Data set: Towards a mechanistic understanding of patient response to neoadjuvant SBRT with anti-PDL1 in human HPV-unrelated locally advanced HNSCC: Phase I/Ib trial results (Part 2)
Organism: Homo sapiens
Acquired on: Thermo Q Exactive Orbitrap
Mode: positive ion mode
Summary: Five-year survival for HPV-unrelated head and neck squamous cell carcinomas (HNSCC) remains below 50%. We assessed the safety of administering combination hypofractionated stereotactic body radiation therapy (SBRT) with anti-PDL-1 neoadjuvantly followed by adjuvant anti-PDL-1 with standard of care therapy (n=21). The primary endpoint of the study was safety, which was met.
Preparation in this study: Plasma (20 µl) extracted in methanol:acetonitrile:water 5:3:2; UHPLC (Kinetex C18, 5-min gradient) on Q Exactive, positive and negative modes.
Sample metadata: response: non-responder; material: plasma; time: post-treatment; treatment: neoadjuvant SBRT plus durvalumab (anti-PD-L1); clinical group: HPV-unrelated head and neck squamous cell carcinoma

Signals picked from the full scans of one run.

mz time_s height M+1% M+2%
811.667 115 1.0e5 - -
594.375 115 9.8e4 - -
772.585 115 9.1e4 - -
129.958 115 8.9e4 - -
86.096 115 7.9e4 - -
197.153 115 6.4e4 - -
149.060 115 6.3e4 - -
125.096 115 3.9e4 - -
318.657 116 3.6e5 31 -
732.553 116 3.5e5 39 -
368.279 116 3.4e5 - -
184.073 116 3.1e5 - -
809.587 116 1.7e5 - -
336.120 116 1.6e5 - -
813.683 116 1.6e5 54 -
296.146 116 1.6e5 - -
788.615 116 1.6e5 43 -
95.060 116 1.5e5 - -
200.164 116 1.5e5 - -
729.590 116 1.4e5 - -
599.263 116 1.3e5 - -
806.568 116 1.2e5 53 -
834.599 116 1.1e5 38 -
408.247 116 9.6e4 - -
478.328 116 9.5e4 - -
600.262 116 9.3e4 - -
89.068 116 8.2e4 - -
689.559 116 8.0e4 - -
759.635 116 7.3e4 - -
362.217 116 7.2e4 - -
251.127 116 7.1e4 - -
186.009 116 5.8e4 - -
136.112 116 5.5e4 - -
813.617 116 5.3e4 - -
124.999 116 4.1e4 - -
85.077 116 3.8e4 - -
226.180 116 3.4e5 - -
244.190 116 3.0e5 - -
306.152 116 1.6e5 - -
443.232 116 1.3e5 - -
356.279 116 8.5e4 - -
209.117 116 5.8e4 - -
344.279 116 3.5e5 - -
448.305 116 1.3e5 - -
483.342 116 1.2e5 - -
255.206 116 9.0e4 - -
519.324 117 4.1e5 - -
450.321 117 2.7e5 - -
90.507 117 2.3e5 - -
85.067 117 9.7e4 - -
780.551 117 9.7e4 - -
214.253 117 8.5e4 - -
591.232 117 6.9e4 - -
391.284 117 4.2e4 - -
133.960 117 3.9e4 - -
171.100 117 3.7e4 - -
83.039 117 3.6e4 - -
785.588 117 4.1e5 53 17
760.576 117 3.7e5 - -
808.584 117 3.4e5 - -
524.299 117 3.3e5 84 -
525.299 117 3.2e5 - -
705.582 117 2.3e5 22 -
269.258 117 2.2e5 19 -
812.610 117 1.5e5 - -
589.234 117 1.4e5 - -
756.553 117 1.3e5 - -
768.588 117 1.2e5 - -
432.310 117 1.2e5 - -
598.264 117 1.2e5 - -
414.300 117 1.1e5 - -
794.605 117 1.1e5 - -
558.261 117 1.1e5 - -
772.465 117 1.1e5 76 -
785.652 117 9.6e4 - -
590.234 117 9.4e4 - -
730.593 117 7.9e4 - -
560.260 117 6.8e4 - -
656.415 117 6.6e4 - -
106.957 117 6.5e4 - -
145.023 117 6.1e4 - -
706.537 117 5.7e4 - -
508.376 117 5.3e4 - -
145.029 117 5.0e4 - -
773.588 117 4.6e4 - -
71.072 117 4.5e4 - -
131.956 117 4.3e4 - -
370.295 117 3.3e5 19 -
812.671 117 5.2e4 - -
228.268 117 2.9e4 - -
316.118 118 4.3e4 - -
302.305 118 1.1e5 - -
214.180 118 8.5e4 - -
227.200 118 5.1e4 - -
213.196 118 4.3e4 - -
240.232 118 1.4e5 18 -
223.096 118 3.0e4 - -
91.006 119 1.2e5 - -
311.152 119 1.9e4 - -
209.153 119 3.7e4 - -
372.310 119 1.7e5 31 -
290.140 119 1.0e5 23 -
300.289 119 9.8e4 - -
310.154 119 6.0e4 - -
423.288 119 4.7e4 - -
584.276 119 4.0e4 - -
289.641 119 3.6e4 - -
466.329 119 2.3e4 - -
184.068 119 2.3e4 - -
352.792 119 1.4e4 - -
349.008 119 1.3e4 - -
544.337 120 1.9e5 41 -
258.279 120 1.5e5 - -
781.554 120 5.4e4 - -
742.575 120 4.2e4 - -
227.164 120 3.9e4 - -
796.618 120 3.1e4 - -
197.165 120 2.9e4 - -
796.583 120 2.8e4 - -
726.560 120 2.8e4 - -
148.981 120 2.8e4 - -
675.543 120 2.4e4 - -
86.096 120 1.6e4 - -
331.247 120 2.1e4 - -
448.341 120 8.3e4 - -
233.914 121 1.1e4 - -
272.258 121 5.2e4 - -
450.356 122 6.5e4 - -
250.177 122 4.1e4 - -
440.277 122 3.7e4 - -
510.354 122 3.6e4 - -
211.169 122 3.0e4 - -
148.987 122 2.2e4 - -
102.074 122 1.8e4 - -
814.626 122 1.4e4 - -
88.076 122 1.3e4 - -
277.200 122 1.1e4 - -
369.074 122 3.6e4 - -
233.110 122 2.3e4 - -
480.344 123 6.9e4 22 -
231.101 123 5.5e4 - -
725.555 123 4.9e4 - -
90.507 123 2.7e4 - -
102.947 123 7.5e3 - -
707.541 123 7.1e3 - -
450.320 123 3.3e5 28 3
432.310 123 1.7e5 28 -
167.085 123 1.2e5 - -
467.347 123 1.0e5 27 -
279.093 123 9.1e4 - -
414.299 123 7.6e4 39 -
378.239 123 4.4e4 - -
472.303 123 3.9e4 - -
804.550 123 2.0e4 46 -
213.146 123 1.9e4 - -
792.588 123 1.0e4 - -
743.577 123 9.3e3 - -
332.331 123 6.7e4 - -
283.238 123 2.4e4 - -
426.357 124 2.3e5 26 -
251.127 125 3.5e4 - -
225.196 125 4.7e4 - -
340.357 125 1.8e4 - -
194.154 125 1.7e4 - -
767.577 125 1.6e4 - -
823.491 125 1.6e4 - -
241.227 125 1.6e4 - -
548.371 125 1.3e4 - -
158.154 126 1.6e5 - -
371.326 126 1.4e5 23 -
209.153 126 4.5e4 - -
521.237 126 4.4e4 - -
616.176 126 2.5e4 - -
538.263 126 1.9e4 - -
393.308 126 1.1e4 - -
366.372 126 9.3e3 - -
393.286 126 3.1e4 - -
432.237 127 2.7e5 28 -
415.211 127 2.5e5 28 -
437.193 127 1.1e5 28 -
111.020 127 7.0e4 - -
453.167 127 5.0e4 - -
460.269 127 3.6e4 - -
286.143 127 2.8e4 - -
119.085 127 1.8e4 - -
281.138 127 1.4e4 - -
132.035 127 9.8e3 - -
844.489 127 8.2e3 - -
821.493 128 1.7e4 - -
147.127 128 7.7e3 - -
617.179 128 1.1e4 - -
767.494 128 7.3e3 - -
212.201 129 5.9e4 - -
145.030 129 1.9e4 - -
872.521 129 1.3e4 - -
846.504 130 1.1e4 - -
105.042 131 1.9e5 - -
139.915 131 1.1e4 - -
147.031 131 1.1e4 - -
830.566 131 7.3e3 - -
254.907 131 1.3e4 - -
146.931 132 1.2e4 - -
428.372 134 2.0e4 - -
281.164 134 4.2e4 - -
145.023 134 2.5e4 - -
284.330 134 2.2e4 - -
131.956 134 2.0e4 - -
212.969 134 1.9e4 - -
122.096 134 1.4e4 - -
102.947 134 9.6e3 - -
107.967 134 7.2e3 - -
80.948 135 6.1e4 - -
360.362 135 1.4e4 - -
254.907 135 1.4e4 - -
786.595 136 1.1e4 - -
144.933 136 3.8e4 - -
145.126 136 3.6e4 - -
145.020 136 2.2e4 - -
823.492 136 9.2e3 - -
158.998 136 2.2e5 - -
160.996 136 1.0e5 - -
144.837 136 3.3e4 - -
147.128 136 1.8e4 - -
253.227 136 1.6e4 - -
252.909 136 1.3e4 - -
171.943 137 1.2e5 - -
145.027 137 2.7e4 - -
148.981 137 2.5e4 - -
144.942 137 2.3e4 - -
144.920 137 1.8e4 - -
813.682 137 8.6e3 - -
131.962 137 5.8e4 - -
822.489 137 3.1e4 - -
133.960 137 2.5e4 - -
144.940 137 2.5e4 - -
145.040 137 2.0e4 - -
212.143 137 1.9e4 - -
804.550 137 1.7e4 - -
244.878 137 1.2e4 - -
104.952 138 1.7e4 - -
86.096 138 1.2e4 - -
173.941 138 4.8e4 - -
145.029 138 4.1e4 - -
129.958 138 3.3e4 - -
144.936 138 2.8e4 - -
146.929 138 1.5e4 - -
132.003 139 2.3e4 - -
188.007 139 1.4e4 - -
226.951 139 1.8e4 - -
144.838 140 2.3e4 - -
186.008 140 2.8e4 - -
146.833 140 1.1e4 - -
80.948 141 1.2e5 - -
725.556 141 4.3e4 - -
327.983 141 2.2e4 - -
821.493 141 1.9e4 - -
221.870 141 1.4e4 - -
145.037 141 1.2e4 - -
96.922 141 7.4e3 - -
84.081 141 1.6e5 - -
81.045 141 1.5e5 - -
113.071 141 1.5e5 - -
104.959 141 9.3e4 - -
145.033 141 3.0e4 - -
219.872 141 1.9e4 - -
145.041 141 1.8e4 - -
766.572 141 1.7e4 - -
526.291 141 1.3e4 - -
835.600 142 6.5e3 - -
144.932 142 2.2e4 - -
158.964 142 1.5e4 - -
123.971 142 9.7e3 - -
105.042 143 2.8e5 - -
102.128 143 8.3e4 - -
90.977 143 8.0e4 - -
69.045 143 2.8e4 - -
216.922 143 1.7e4 - -
136.112 143 1.5e4 - -
253.227 143 1.1e4 - -
125.090 143 6.4e3 - -
478.292 143 2.4e4 - -
84.081 143 1.8e5 6 -
95.060 143 5.4e4 - -
97.076 143 3.6e4 - -
524.273 143 2.2e4 - -
564.214 143 8.6e3 - -
81.045 144 2.2e5 - -
113.071 144 1.7e5 - -
186.008 144 3.0e4 - -
74.060 144 1.8e4 - -
80.049 144 1.7e4 - -
125.071 144 1.7e4 - -
86.096 144 1.6e4 - -
502.292 145 7.1e4 25 -
352.357 145 1.5e4 - -
500.273 145 1.1e4 - -
188.007 145 8.0e3 - -
833.584 145 1.6e4 - -
147.029 145 1.1e4 - -
789.619 145 1.1e4 - -
144.837 146 1.7e4 - -
131.956 146 1.2e4 - -
322.295 146 1.1e4 - -
796.581 146 6.9e3 - -
838.508 147 1.3e4 - -
510.354 147 1.1e4 - -
729.590 147 1.7e4 - -
766.573 147 1.3e4 - -
522.355 147 9.2e3 - -
144.925 147 7.9e3 - -
732.553 148 1.5e4 42 -
812.670 148 1.0e4 - -
399.357 148 1.5e4 - -
813.615 148 4.7e3 - -
726.560 149 1.5e4 - -
844.490 149 1.1e4 - -
144.941 149 9.6e3 - -
217.105 149 6.8e3 - -
107.966 149 6.4e3 - -
797.528 149 6.3e3 - -
111.521 149 6.2e3 - -
759.634 149 5.4e3 - -
478.292 150 1.6e5 26 -
81.045 150 7.7e4 - -
113.071 150 5.4e4 - -
95.060 150 2.0e4 - -
129.958 150 1.3e4 - -
84.057 150 1.2e4 - -
564.305 150 9.7e3 - -
522.256 150 9.1e3 - -
500.274 151 4.8e4 25 -
542.323 151 2.7e4 32 -
831.570 151 1.0e4 - -
540.213 151 8.8e3 - -
145.041 151 6.5e3 - -
219.872 151 5.1e3 - -
823.491 151 4.8e3 - -
144.929 152 7.8e3 - -
132.035 152 6.8e3 - -
186.009 152 1.0e4 - -
144.838 152 8.4e3 - -
144.923 152 5.9e3 - -
846.493 152 4.1e3 - -
654.330 153 1.9e4 - -
104.107 153 1.0e4 - -
145.022 153 6.4e3 - -
733.556 153 8.0e3 - -
792.551 153 6.4e3 - -
754.534 154 5.8e3 - -
767.577 154 5.1e3 - -
104.952 154 4.8e3 - -
216.923 154 6.1e3 - -
145.026 154 4.2e3 - -
106.950 154 3.2e3 - -
468.308 154 1.1e4 - -
796.582 154 8.8e3 - -
145.033 154 7.7e3 - -
793.052 154 6.4e3 109 -
548.300 154 6.0e3 - -
820.525 154 5.5e3 - -
125.082 154 5.5e3 - -
796.618 154 5.4e3 - -
781.052 154 4.8e3 - -
727.565 154 4.5e3 - -
182.022 154 4.3e3 - -
407.747 154 3.8e3 - -
75.100 154 3.4e3 - -
480.298 155 3.9e3 - -
145.042 156 3.7e3 - -
511.358 156 2.6e3 - -
730.593 157 8.2e3 - -
138.906 157 6.5e3 - -
144.934 157 5.5e3 - -
526.290 157 5.0e3 - -
790.572 157 4.2e3 - -
112.021 157 3.7e3 - -
833.650 157 3.4e3 - -
680.480 157 2.3e3 - -
532.337 157 2.3e3 - -
782.569 157 2.9e5 45 -
784.584 157 1.6e5 - -
703.574 157 1.6e5 45 13
780.551 157 1.5e5 50 -
804.551 157 7.1e4 56 -
808.584 157 6.5e4 47 -
806.566 157 4.6e4 53 -
788.616 157 2.4e4 - -
768.589 157 2.0e4 - -
813.683 157 1.8e4 60 -
830.566 157 1.7e4 - -
504.307 157 1.6e4 26 -
742.573 157 1.2e4 - -
839.513 157 1.0e4 53 -
796.525 157 9.9e3 - -
744.552 157 8.6e3 - -
862.509 157 7.6e3 - -
769.558 157 7.4e3 - -
96.922 157 6.9e3 - -
787.600 157 6.9e3 - -
162.907 157 6.7e3 - -
